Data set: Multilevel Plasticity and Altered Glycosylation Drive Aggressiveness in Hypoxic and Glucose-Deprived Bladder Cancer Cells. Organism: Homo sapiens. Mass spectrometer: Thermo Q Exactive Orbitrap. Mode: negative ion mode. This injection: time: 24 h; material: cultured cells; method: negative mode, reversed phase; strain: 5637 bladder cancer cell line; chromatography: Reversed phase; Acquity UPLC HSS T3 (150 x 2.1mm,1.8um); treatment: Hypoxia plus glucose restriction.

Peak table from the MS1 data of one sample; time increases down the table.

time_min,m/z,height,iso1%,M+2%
11.30,178.9769,7.5e4,-,-
11.30,158.8704,5.1e4,-,-
11.30,177.8690,4.9e4,-,-
11.30,241.8203,4.5e4,-,-
11.32,84.9501,3.5e5,-,-
11.32,246.9881,1.3e5,27,64
11.32,80.9737,1.0e5,-,-
11.32,124.9831,7.5e4,-,-
11.32,78.9177,7.0e4,-,-
11.32,162.9024,5.2e4,-,-
11.34,136.8999,1.0e5,-,-
11.34,172.0261,8.0e4,-,-
11.34,203.8463,7.5e4,-,-
11.37,167.9312,3.3e5,-,-
11.37,118.0103,1.1e5,-,-
11.37,248.9930,9.6e4,-,-
11.37,152.0017,6.1e4,-,-
11.37,197.0124,4.2e4,-,-
11.39,146.0190,3.6e5,-,-
11.39,112.9903,2.6e5,-,-
11.39,134.9018,2.5e5,-,-
11.39,162.9394,2.0e5,-,-
11.39,307.2652,1.9e5,-,-
11.39,118.0213,1.7e5,-,-
11.39,275.1697,1.6e5,-,-
11.39,141.9322,1.5e5,-,-
11.39,125.9359,1.4e5,-,-
11.39,110.0067,9.1e4,-,-
11.39,791.5219,6.0e4,-,-
11.39,116.9232,5.1e4,-,-
11.41,129.9905,1.3e5,-,-
11.41,845.5696,8.9e4,-,-
11.41,185.0327,5.2e4,-,-
11.41,252.9947,4.4e4,-,-
11.41,294.9831,4.4e4,-,-
11.43,146.0000,4.2e5,-,-
11.43,112.9786,2.8e5,-,-
11.43,118.0081,2.2e5,-,-
11.43,141.9136,1.8e5,-,-
11.43,248.9538,1.6e5,-,-
11.43,125.9201,1.2e5,-,-
11.43,136.8981,1.0e5,-,-
11.43,146.9553,9.8e4,-,-
11.43,144.9815,7.2e4,-,-
11.43,113.0166,7.1e4,-,-
11.43,167.0015,6.6e4,-,-
11.43,175.9809,5.1e4,-,-
11.43,93.9986,5.1e4,-,-
11.43,109.9924,4.6e4,-,-
11.43,167.0378,4.3e4,-,-
11.45,146.0208,4.5e5,-,-
11.45,118.0227,2.3e5,-,-
11.45,146.0038,2.1e5,-,-
11.45,141.9334,1.8e5,-,-
11.45,767.5217,1.7e5,63,-
11.45,122.9749,1.5e5,-,-
11.45,117.9981,9.2e4,-,-
11.45,80.9157,7.9e4,-,-
11.45,145.9645,6.2e4,-,-
11.45,147.9622,5.5e4,-,-
11.45,146.9715,4.8e4,-,-
11.48,248.9683,2.5e5,-,-
11.48,764.5585,1.7e5,45,-
11.48,141.9168,1.1e5,-,-
11.48,121.9432,8.8e4,-,-
11.48,150.9978,8.3e4,-,-
11.48,112.9533,7.7e4,-,-
11.48,833.5694,6.6e4,-,-
11.48,146.0288,6.6e4,-,-
11.50,153.0220,5.5e4,-,-
11.50,188.9125,4.8e4,-,-
11.52,1034.6801,2.2e5,58,-
11.52,346.8727,1.8e5,-,-
11.52,146.0350,9.1e4,-,-
11.52,131.0230,7.8e4,-,-
11.54,147.0306,1.4e5,-,-
11.54,152.0094,9.2e4,-,-
11.54,121.0147,8.6e4,-,-
11.54,871.5853,7.9e4,-,-
11.54,181.0537,5.3e4,-,-
11.54,262.8292,4.6e4,-,-
11.56,822.5728,5.2e5,-,-
11.56,847.5851,4.1e5,48,-
11.56,132.0196,3.2e5,-,-
11.56,176.0210,2.8e5,-,-
11.56,163.9077,2.6e5,-,-
11.56,279.1645,2.2e5,-,-
11.56,118.9916,2.1e5,-,-
11.56,125.8994,2.0e5,-,-
11.56,158.9587,1.6e5,-,-
11.56,133.0150,1.6e5,-,-
11.56,201.8497,1.5e5,-,-
11.56,165.9055,1.3e5,-,-
11.56,107.0354,1.2e5,-,-
11.56,180.0159,1.2e5,-,-
11.56,107.9552,1.1e5,-,-
11.56,188.9353,9.1e4,-,-
11.56,127.9957,8.1e4,-,-
11.56,161.0210,8.1e4,-,-
11.56,151.0506,7.9e4,-,-
